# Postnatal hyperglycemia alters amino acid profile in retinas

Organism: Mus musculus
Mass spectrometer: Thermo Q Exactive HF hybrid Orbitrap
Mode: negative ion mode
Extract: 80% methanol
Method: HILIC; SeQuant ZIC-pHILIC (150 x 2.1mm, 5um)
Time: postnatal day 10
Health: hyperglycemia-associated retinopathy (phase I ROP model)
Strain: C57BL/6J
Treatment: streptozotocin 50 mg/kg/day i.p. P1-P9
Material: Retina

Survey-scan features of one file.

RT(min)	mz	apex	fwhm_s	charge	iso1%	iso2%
15.66	93.0177	3.8e4	21	-	-	-
15.66	106.0399	2.6e4	14	-	-	-
15.68	216.9278	5.0e4	105	-	-	-
15.68	238.9098	2.6e4	106	-	-	-
15.68	98.9656	2.4e4	76	-	-	-
15.73	133.0131	1.5e5	116	-	-	-
15.73	136.9610	3.9e4	111	-	-	-
15.73	252.9238	2.1e4	77	-	-	-
15.75	260.8920	2.6e4	105	-	-	-
15.77	304.0606	1.0e5	14	1	9	-
15.77	94.9964	2.3e4	8	-	-	-
15.77	236.9208	2.1e4	96	-	-	-
15.80	96.9762	7.0e4	17	-	-	-
15.82	180.9510	3.1e4	112	-	-	-
15.84	147.0288	7.0e4	113	-	-	-
15.84	191.0669	5.1e4	13	-	-	-
15.84	93.0177	4.0e4	15	-	-	-
15.87	152.9260	3.4e4	111	-	-	-
15.87	94.9959	2.6e4	15	-	-	-
16.01	248.0229	9.1e4	18	-	-	-
16.01	204.0327	2.2e4	18	-	-	-
16.05	579.0275	1.6e5	15	1	17	6
16.07	521.9835	6.3e4	33	-	-	-
16.07	191.0668	4.5e4	14	-	-	-
16.07	601.0095	3.1e4	15	1	15	-
16.07	165.0395	3.0e4	123	-	-	-
16.07	289.0095	2.0e4	15	-	-	-
16.10	114.9351	5.9e4	29	-	-	-
16.10	386.0332	1.7e4	15	-	-	-
16.14	201.1349	7.5e4	22	1	9	-
16.14	116.9817	4.5e4	26	-	-	-
16.17	240.8702	4.3e4	18	-	-	-
16.17	98.9656	1.9e4	25	-	-	-
16.19	96.9762	7.4e4	37	-	-	-
16.19	175.0239	3.8e4	111	-	-	-
16.19	94.9962	2.7e4	15	-	-	-
16.19	234.8716	2.6e4	19	-	-	-
16.21	238.8696	2.9e4	19	-	-	-
16.21	237.8707	2.9e4	18	-	-	-
16.21	242.8723	1.8e4	14	-	-	-
16.24	124.0062	1.4e5	104	-	-	-
16.24	93.0177	3.9e4	23	-	-	-
16.31	254.0150	2.2e4	74	-	-	-
16.35	196.9280	2.9e4	22	-	-	-
16.35	140.9770	2.3e4	71	-	-	-
16.37	184.9671	6.9e4	92	-	-	-
16.40	166.9564	5.1e4	108	-	-	-
16.40	107.0351	5.1e4	19	-	-	-
16.40	91.0388	1.9e4	21	-	-	-
16.44	94.9625	2.6e4	23	-	-	-
16.44	206.9492	2.1e4	61	-	-	-
16.44	91.0050	1.7e4	26	-	-	-
16.47	224.9152	8.1e4	101	-	-	-
16.47	258.8908	2.3e4	98	-	-	-
16.49	93.0177	3.8e4	7	-	-	-
16.49	208.9339	2.2e4	47	-	-	-
16.49	194.9389	1.9e4	76	-	-	-
16.51	98.9656	2.0e4	12	-	-	-
16.53	109.0395	2.9e4	54	-	-	-
16.56	158.9430	1.4e5	108	-	-	-
16.56	264.9080	3.6e4	87	-	-	-
16.56	146.9648	1.9e4	24	-	-	-
16.58	162.9590	1.5e5	82	-	-	-
16.58	222.9143	5.6e4	89	-	-	-
16.63	188.9385	8.5e4	88	-	-	-
16.63	122.9664	6.6e4	94	-	-	-
16.63	94.9956	2.0e4	7	-	-	-
16.65	94.9625	2.6e4	8	-	-	-
16.65	313.9307	2.4e4	46	-	-	-
16.65	134.9720	2.2e4	88	-	-	-
16.65	280.8730	1.9e4	73	-	-	-
16.67	228.9313	9.4e4	76	-	-	-
16.67	96.9762	7.2e4	4	-	-	-
16.67	262.9071	3.3e4	67	-	-	-
16.67	174.9538	3.1e4	47	-	-	-
16.67	328.8790	1.9e4	44	-	-	-
16.70	156.9420	1.1e5	92	-	-	-
16.70	154.9463	5.6e4	50	-	-	-
16.70	173.9566	4.5e4	71	1	17	-
16.70	232.9241	4.0e4	67	-	-	-
16.70	334.8959	2.0e4	39	-	-	-
16.72	235.9530	9.7e4	68	-	-	-
16.72	192.9187	3.9e4	93	-	-	-
16.72	294.9032	2.6e4	65	-	-	-
16.74	96.9762	7.0e4	13	-	-	-
16.77	195.9050	1.7e4	25	-	-	-
16.79	194.9050	1.1e5	28	-	-	-
16.79	94.9960	2.7e4	11	-	-	-
16.86	483.9852	2.4e4	13	-	-	-
16.86	319.9530	1.7e4	14	-	-	-
16.88	93.0177	4.6e4	24	-	-	-
16.91	440.0209	6.2e4	27	-	-	-
16.91	462.0031	4.7e4	13	1	12	-
16.91	190.9713	3.8e4	11	-	-	-
16.91	379.9908	3.3e4	27	-	-	-
16.91	783.0726	2.1e4	18	-	-	-
16.91	91.0053	1.9e4	43	-	-	-
16.93	319.9574	1.3e5	10	1	12	-
16.93	358.0091	6.2e4	20	1	15	-
16.93	173.0082	3.3e4	30	-	-	-
